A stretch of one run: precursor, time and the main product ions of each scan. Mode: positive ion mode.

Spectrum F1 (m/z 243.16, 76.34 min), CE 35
5-20% at m/z 98.83 189.05.
above 20% of base peak at m/z 225.12 207.16.

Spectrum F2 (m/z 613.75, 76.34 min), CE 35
5-20% at m/z 519.49 416.53 558.67.
above 20% of base peak at m/z 596.34 577.43 595.33 353.34 581.11 371.38 381.13 305.31 499.23 285.26 327.31 569.71 523.68 332.66 413.19.

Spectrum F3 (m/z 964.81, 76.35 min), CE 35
5-20% at m/z 938.29 727.35 455.21 859.38 801.45 919.90.
above 20% of base peak at m/z 947.36 763.21 849.59 843.50 945.87 854.83 761.51 699.72 548.60 790.13 764.85 818.40.

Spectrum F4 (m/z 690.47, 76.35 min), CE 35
5-20% at m/z 629.57.
above 20% of base peak at m/z 510.59 475.25 672.43 619.91 448.03 371.15 459.86 506.15 576.26 427.49 281.26 628.18 543.78 652.50 395.86 654.39 445.06.

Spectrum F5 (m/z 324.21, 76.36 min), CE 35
above 20% of base peak at m/z 268.20.

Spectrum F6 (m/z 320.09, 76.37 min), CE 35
below 5% at m/z 202.08.
5-20% at m/z 302.18 248.10.
above 20% of base peak at m/z 274.08.

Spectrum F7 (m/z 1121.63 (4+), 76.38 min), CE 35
above 20% of base peak at m/z 1984.42 1989.34 1794.89 1248.19 1905.30 1951.65 1196.08 1986.75 1990.87 1971.27 1092.54 1981.76 1935.37 1975.23 1349.15 1915.10 1348.50 1073.91.

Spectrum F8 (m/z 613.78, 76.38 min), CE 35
5-20% at m/z 530.67 596.70.
above 20% of base peak at m/z 271.33 595.28 527.47 311.32 288.32 349.30.

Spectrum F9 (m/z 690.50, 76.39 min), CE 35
5-20% at m/z 211.81 351.27 654.30 582.05 453.11 380.25 528.66 672.03 267.36.
above 20% of base peak at m/z 672.66 638.86 504.34 311.60.

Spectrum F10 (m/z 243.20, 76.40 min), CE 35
5-20% at m/z 98.93 189.12.
above 20% of base peak at m/z 225.04 207.08.

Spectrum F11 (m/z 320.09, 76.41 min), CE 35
below 5% at m/z 202.05.
5-20% at m/z 248.11.
above 20% of base peak at m/z 274.11.

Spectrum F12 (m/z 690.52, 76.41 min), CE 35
5-20% at m/z 575.78 655.13.
above 20% of base peak at m/z 644.60 672.82 532.65 371.33 662.86 541.49 654.29 518.86 641.01 527.45 616.62 380.11 523.29 385.66 671.84 679.58.

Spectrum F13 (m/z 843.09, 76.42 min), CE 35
5-20% at m/z 382.42 728.85 770.66.
above 20% of base peak at m/z 774.41 463.63 824.78 459.17 326.22 559.53 822.20 658.00 806.35 325.13 639.06 467.41 486.81 697.21 513.73.

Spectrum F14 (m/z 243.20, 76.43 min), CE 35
5-20% at m/z 98.92 189.10.
above 20% of base peak at m/z 225.05 207.08.

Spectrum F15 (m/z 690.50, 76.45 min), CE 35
5-20% at m/z 382.34 592.73 623.27 353.22.
above 20% of base peak at m/z 555.34 507.20 397.06 672.48 587.11 224.85 510.30 636.22 521.39 620.78 608.24 303.05 528.24.

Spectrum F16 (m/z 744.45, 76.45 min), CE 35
below 5% at m/z 579.16 268.94 579.85 595.57 683.05.
5-20% at m/z 597.38 603.69 507.21 692.27 221.37 709.31 534.89 335.23 690.38.
above 20% of base peak at m/z 727.39.

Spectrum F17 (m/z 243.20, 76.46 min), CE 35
5-20% at m/z 98.85 189.06.
above 20% of base peak at m/z 225.08 207.16.

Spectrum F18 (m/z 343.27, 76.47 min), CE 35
above 20% of base peak at m/z 325.22.

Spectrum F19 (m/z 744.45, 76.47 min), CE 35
below 5% at m/z 343.14 409.39 733.60 595.47 531.10 682.23 356.95 383.50 661.32 397.27 313.55.
5-20% at m/z 683.58 339.14 603.70 417.93 616.53 555.63.
above 20% of base peak at m/z 727.25.

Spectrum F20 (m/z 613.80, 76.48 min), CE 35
5-20% at m/z 367.37 559.68 527.22 598.11 446.15.
above 20% of base peak at m/z 596.38 452.45 595.29 581.97 495.77 558.95 478.26 552.07 431.20 353.28 577.23 540.88 553.41.

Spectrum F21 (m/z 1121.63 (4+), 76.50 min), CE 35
5-20% at m/z 1878.66 1247.93 1898.99 1984.96 1195.79 1968.43 1978.63 1248.55 1958.07 1986.27 990.18.
above 20% of base peak at m/z 1993.24 1987.96 1980.53 1907.14 1984.21 1992.06 1348.50.

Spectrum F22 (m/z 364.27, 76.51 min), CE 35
5-20% at m/z 294.83 328.17 165.17 191.05 277.36 248.18 175.18 287.18 250.16 348.47 281.26 315.24 185.07 306.38.
above 20% of base peak at m/z 346.11 347.20 318.24 247.33.

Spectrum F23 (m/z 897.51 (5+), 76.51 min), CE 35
5-20% at m/z 1935.13 1974.60 1092.29 1948.56 1966.12.
above 20% of base peak at m/z 1963.03 1904.25 1999.31 1995.79 1985.44 1986.72 1805.42 1941.53 1907.28 1970.43 1952.29 1976.81 1996.73.

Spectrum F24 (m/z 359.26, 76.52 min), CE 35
below 5% at m/z 323.29 273.13 327.26 233.35 247.30.
5-20% at m/z 265.27 340.65 313.43 315.29.
above 20% of base peak at m/z 341.27 251.29.

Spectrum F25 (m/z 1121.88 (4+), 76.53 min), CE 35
5-20% at m/z 1978.34 1092.28 1942.98 1977.49 1931.45 1828.26 1992.52 1899.51 1962.23 1917.96 1995.03 1957.27 1247.99 1889.01.
above 20% of base peak at m/z 1991.02 1929.36 1976.71 1986.63.

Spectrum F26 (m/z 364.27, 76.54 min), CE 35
5-20% at m/z 307.79 169.29 277.30 333.36 235.32 167.04 289.57 248.85 284.40 111.02 213.30 107.13 174.98 300.24 237.31 142.04.
above 20% of base peak at m/z 346.20 223.16.

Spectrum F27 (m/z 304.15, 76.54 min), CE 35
above 20% of base peak at m/z 258.15.

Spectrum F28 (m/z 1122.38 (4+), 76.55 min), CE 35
5-20% at m/z 1979.42 1151.83 1988.65 1418.64.
above 20% of base peak at m/z 1990.30 1248.27 1348.81 1196.17 1995.34 1944.58 1092.63 1946.74 1924.55 1912.73 1008.71 1969.59 1073.85 1512.46.

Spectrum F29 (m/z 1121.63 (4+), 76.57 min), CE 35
5-20% at m/z 1879.91 1991.11 1979.23 1975.41 1866.39 1965.90 1073.62 1926.51.
above 20% of base peak at m/z 1971.96 1248.00 1956.58 1988.57 1348.29 1977.29 1195.96 1064.17 1092.38 1927.73.

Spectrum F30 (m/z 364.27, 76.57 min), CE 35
below 5% at m/z 190.94.
5-20% at m/z 237.27 264.57 318.43 320.40 248.56 245.14 169.18 364.36 135.10 122.83 198.54 235.19 155.20 328.55 312.02.
above 20% of base peak at m/z 346.17 347.14.

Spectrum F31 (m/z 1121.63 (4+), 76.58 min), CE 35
below 5% at m/z 1982.24 1941.38 1348.54.
5-20% at m/z 1905.75 1991.92 1854.96 1987.91 1995.54 1947.13 1247.91.
above 20% of base peak at m/z 1989.86 1978.49 1998.62 1996.17 1923.36 1965.68 1973.82 1977.54.

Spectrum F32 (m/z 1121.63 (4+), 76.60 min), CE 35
below 5% at m/z 1968.76 1990.70 1999.72 1981.35.
5-20% at m/z 1955.06 1991.93 1945.95 1918.47 1980.10 1348.23 1940.50.
above 20% of base peak at m/z 1988.37.

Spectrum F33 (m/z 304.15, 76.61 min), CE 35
above 20% of base peak at m/z 258.12.

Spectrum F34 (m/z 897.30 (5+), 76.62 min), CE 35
5-20% at m/z 1966.86 1997.89 1902.07 1986.07 1974.25 1885.06 922.69 830.74 868.48 1976.51 1111.31 1877.68.
above 20% of base peak at m/z 1994.88 1990.43 1931.45 874.06 1962.21 1996.26.

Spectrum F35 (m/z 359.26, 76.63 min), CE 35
below 5% at m/z 315.24 134.99 178.12 300.43 283.59.
5-20% at m/z 247.25 341.97 323.39 310.16 255.30.
above 20% of base peak at m/z 341.22 251.36.

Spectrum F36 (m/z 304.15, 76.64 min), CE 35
above 20% of base peak at m/z 258.24.

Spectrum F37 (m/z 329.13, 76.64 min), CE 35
below 5% at m/z 284.10.
5-20% at m/z 252.95 312.07.
above 20% of base peak at m/z 311.10 283.22.

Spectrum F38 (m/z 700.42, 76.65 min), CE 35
below 5% at m/z 579.08 313.25 309.31 294.86 595.12 663.61 420.55.
5-20% at m/z 670.72 682.29 626.84 221.21 664.72 269.09 355.50 453.19 635.53 253.46.
above 20% of base peak at m/z 683.24.

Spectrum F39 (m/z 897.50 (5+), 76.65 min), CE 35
5-20% at m/z 1997.27 1862.62 1998.62 1980.84 1991.63 1978.01 1923.07 1990.18 1850.85.
above 20% of base peak at m/z 1954.18 1949.41 1984.20 1970.70 1994.25 1976.95 1995.49 1130.64 1958.86.

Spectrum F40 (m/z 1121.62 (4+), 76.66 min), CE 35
5-20% at m/z 1092.38 1997.34 1902.45 1983.76 1893.77 1008.31 1992.22 1986.97 1130.38.
above 20% of base peak at m/z 1967.82 1952.61 1991.25 1831.85 1928.59 1248.04 1348.37 1963.77 1934.94.

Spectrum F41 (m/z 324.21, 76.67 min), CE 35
above 20% of base peak at m/z 268.16.

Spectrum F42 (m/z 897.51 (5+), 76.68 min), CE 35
below 5% at m/z 851.44 1984.12 1949.62.
5-20% at m/z 868.51 1905.92 874.16 1996.23 1986.38 1971.21 1974.80 1064.34 1936.75 1972.87 1930.12 1997.08 1939.67.
above 20% of base peak at m/z 1982.35 1912.96.

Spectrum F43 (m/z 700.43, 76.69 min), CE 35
below 5% at m/z 670.44 620.22 621.14 642.46 666.29 313.03 602.70 623.23.
5-20% at m/z 639.40 679.54.
above 20% of base peak at m/z 683.22 682.18.

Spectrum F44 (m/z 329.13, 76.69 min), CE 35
5-20% at m/z 252.84 312.12.
above 20% of base peak at m/z 311.10 283.18.

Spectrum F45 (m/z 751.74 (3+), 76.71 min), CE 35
5-20% at m/z 1999.47 1956.87 1938.38 1911.69 1945.04 1904.56 1986.43 1987.29 649.83 924.14 1964.68.
above 20% of base peak at m/z 991.28 1988.11 1871.93 1992.89 1913.73 1985.11 1997.52.

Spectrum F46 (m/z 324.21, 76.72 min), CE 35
above 20% of base peak at m/z 268.16.

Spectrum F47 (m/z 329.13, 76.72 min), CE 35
below 5% at m/z 253.00.
5-20% at m/z 312.26.
above 20% of base peak at m/z 311.14 283.25.

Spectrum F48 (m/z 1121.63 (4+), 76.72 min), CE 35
5-20% at m/z 1954.78 1979.37 1998.59 1983.51 1962.34 1967.55 1939.58 1090.40 1944.70 1908.31.
above 20% of base peak at m/z 1986.99 1971.64 1988.65 1976.05 1956.78 1757.81 1973.10 1943.48.

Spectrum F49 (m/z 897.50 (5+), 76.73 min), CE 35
5-20% at m/z 1979.49 1984.57 1952.35 1948.94 1988.89 1884.56 1983.44 1999.66 1909.59 1969.71 1964.05 1904.96.
above 20% of base peak at m/z 1980.82 1922.54 874.05 1971.42 1994.13 1943.63.

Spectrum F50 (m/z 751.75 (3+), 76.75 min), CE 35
5-20% at m/z 1935.60 1971.28 1993.78 1991.52 1898.78 1943.01 923.67 1979.41 1093.19.
above 20% of base peak at m/z 1982.64 1989.81 1967.51 991.07 991.69 1980.05 1916.69 1915.10 1915.87.

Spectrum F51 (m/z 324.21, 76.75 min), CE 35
below 5% at m/z 212.11.
above 20% of base peak at m/z 268.20.

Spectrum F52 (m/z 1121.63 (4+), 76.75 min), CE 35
below 5% at m/z 1970.95 1989.43 1947.90 1941.51.
5-20% at m/z 1901.17 1961.01 1914.33 1997.37 1935.15 1998.70 1986.35 1996.27 1988.54 1946.69.
above 20% of base peak at m/z 1984.67 1962.46 1977.58 1968.98.

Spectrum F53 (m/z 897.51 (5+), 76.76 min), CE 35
5-20% at m/z 1995.48 1963.96 1982.47 1960.31 1991.90 1064.03 1949.04 1846.60 1983.70 874.06 1970.13 1945.80.
above 20% of base peak at m/z 1994.73 1998.87 1978.20 1979.90 1959.28 1984.92.

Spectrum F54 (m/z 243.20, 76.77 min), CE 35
below 5% at m/z 155.96 197.14.
5-20% at m/z 199.67 86.13 207.40 133.11 217.33 171.18 189.05 167.92 228.21 225.50 120.08.
above 20% of base peak at m/z 227.13.

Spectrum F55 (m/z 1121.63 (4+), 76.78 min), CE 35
5-20% at m/z 1878.21 1990.35 1941.87 1930.74 1917.06 1980.27 1716.85 1950.84 1968.39 1924.84 1921.65 1991.81.
above 20% of base peak at m/z 1974.73 1965.25 1975.89 1971.90 1981.88 1971.16.

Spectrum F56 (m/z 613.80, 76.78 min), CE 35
above 20% of base peak at m/z 595.48 457.18 352.31 236.24 464.11 483.48 425.14 596.48 515.14 482.23 265.37 569.15 383.31 262.02 478.06 220.00 512.59 397.17.

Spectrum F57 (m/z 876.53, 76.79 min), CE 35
5-20% at m/z 441.18 299.03 395.47.
above 20% of base peak at m/z 859.40 819.89 835.75 737.41 628.58.

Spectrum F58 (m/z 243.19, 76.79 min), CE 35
below 5% at m/z 151.91 125.13 189.01 175.05 207.13.
5-20% at m/z 86.07 228.25 217.22 199.27 209.95 204.01 168.22 131.99 210.79 209.03 174.35.
above 20% of base peak at m/z 227.04 120.05.

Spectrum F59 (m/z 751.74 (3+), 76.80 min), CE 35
5-20% at m/z 1931.19 1979.64 1995.87 1999.15 1796.86 1920.38 1975.60 1992.39 1966.20 1901.60 1950.31 1967.06.
above 20% of base peak at m/z 1889.35 1897.27 1991.59 1876.96 1994.53 1809.37.

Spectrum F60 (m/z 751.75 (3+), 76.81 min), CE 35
5-20% at m/z 1942.05 1988.75 1982.43 1059.22 1944.44 1954.94 1889.36 1966.09 1985.64 1969.68.
above 20% of base peak at m/z 991.01 1892.96 1974.98 1989.60 991.61 1956.67 1976.45 1996.38.

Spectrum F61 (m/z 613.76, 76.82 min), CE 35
above 20% of base peak at m/z 591.76 577.30 595.43 596.48 351.30 542.53 499.43 285.15 501.28 538.56 383.40 406.40 307.14 575.76 219.32 597.36 549.00 569.59.

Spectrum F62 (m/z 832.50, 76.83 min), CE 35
5-20% at m/z 278.48 796.10 772.80.
above 20% of base peak at m/z 815.33 387.23 778.72 549.63 592.50 634.05.

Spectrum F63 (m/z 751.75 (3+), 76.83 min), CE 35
5-20% at m/z 1999.84 1992.97 1915.43 1757.64 1997.82 1951.61 1888.98 1972.40.
above 20% of base peak at m/z 1975.99 1948.42 1986.40 1978.94 1997.02 1979.91 1933.07 1919.65 1991.00 1973.93.

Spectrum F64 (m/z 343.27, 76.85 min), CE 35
below 5% at m/z 307.42.
above 20% of base peak at m/z 325.31.

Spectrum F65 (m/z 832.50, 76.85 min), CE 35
below 5% at m/z 644.78 507.36 718.55 611.25 549.35 791.87 796.39 734.14 787.71 709.47 783.66.
5-20% at m/z 727.53 269.41 771.48 535.40 711.19.
above 20% of base peak at m/z 815.50 814.89.

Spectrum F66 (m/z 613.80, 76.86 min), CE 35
above 20% of base peak at m/z 596.33 269.05 207.10.

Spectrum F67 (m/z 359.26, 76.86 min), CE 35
below 5% at m/z 309.98.
5-20% at m/z 265.25.
above 20% of base peak at m/z 341.29 251.25.

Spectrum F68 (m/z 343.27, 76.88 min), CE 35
5-20% at m/z 307.23.
above 20% of base peak at m/z 325.35.

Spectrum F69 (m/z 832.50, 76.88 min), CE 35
below 5% at m/z 577.17 532.32 683.23 535.34.
5-20% at m/z 264.84 806.58 778.57 250.99 485.23 797.04 441.40 711.24.
above 20% of base peak at m/z 815.39.

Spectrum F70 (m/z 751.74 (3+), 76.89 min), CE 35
below 5% at m/z 1964.02 1992.77 1877.34 1896.99.
5-20% at m/z 1983.40 1966.78 1934.88 1952.33 1996.10 1970.41 1948.90 1908.99 1864.04 1933.39.
above 20% of base peak at m/z 1999.08 1974.92 991.06 1957.33.

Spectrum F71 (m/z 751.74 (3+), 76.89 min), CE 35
5-20% at m/z 1952.07 1985.50 1998.10 1946.69 1959.75 1971.97 992.11 1998.85 1957.31 1960.43 855.17 1838.92 1906.57 1983.39.
above 20% of base peak at m/z 1976.88 991.25 1987.11 1999.81.

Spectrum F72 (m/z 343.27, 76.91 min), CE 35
above 20% of base peak at m/z 325.32.

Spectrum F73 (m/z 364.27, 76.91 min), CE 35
5-20% at m/z 259.36 197.04 127.06 159.23 340.95 188.83 336.99 235.24 151.12 195.26 161.17 177.12 207.00 205.36.
above 20% of base peak at m/z 346.14 347.08 137.06 328.12.

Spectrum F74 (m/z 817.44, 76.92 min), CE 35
5-20% at m/z 762.38.
above 20% of base peak at m/z 412.05 799.61 729.40 683.69 604.46 579.12 781.63 295.08 638.73.

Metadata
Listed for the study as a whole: food metagenome, blank sample
Instrument: LTQ-FT (Thermo Fisher Scientific)
This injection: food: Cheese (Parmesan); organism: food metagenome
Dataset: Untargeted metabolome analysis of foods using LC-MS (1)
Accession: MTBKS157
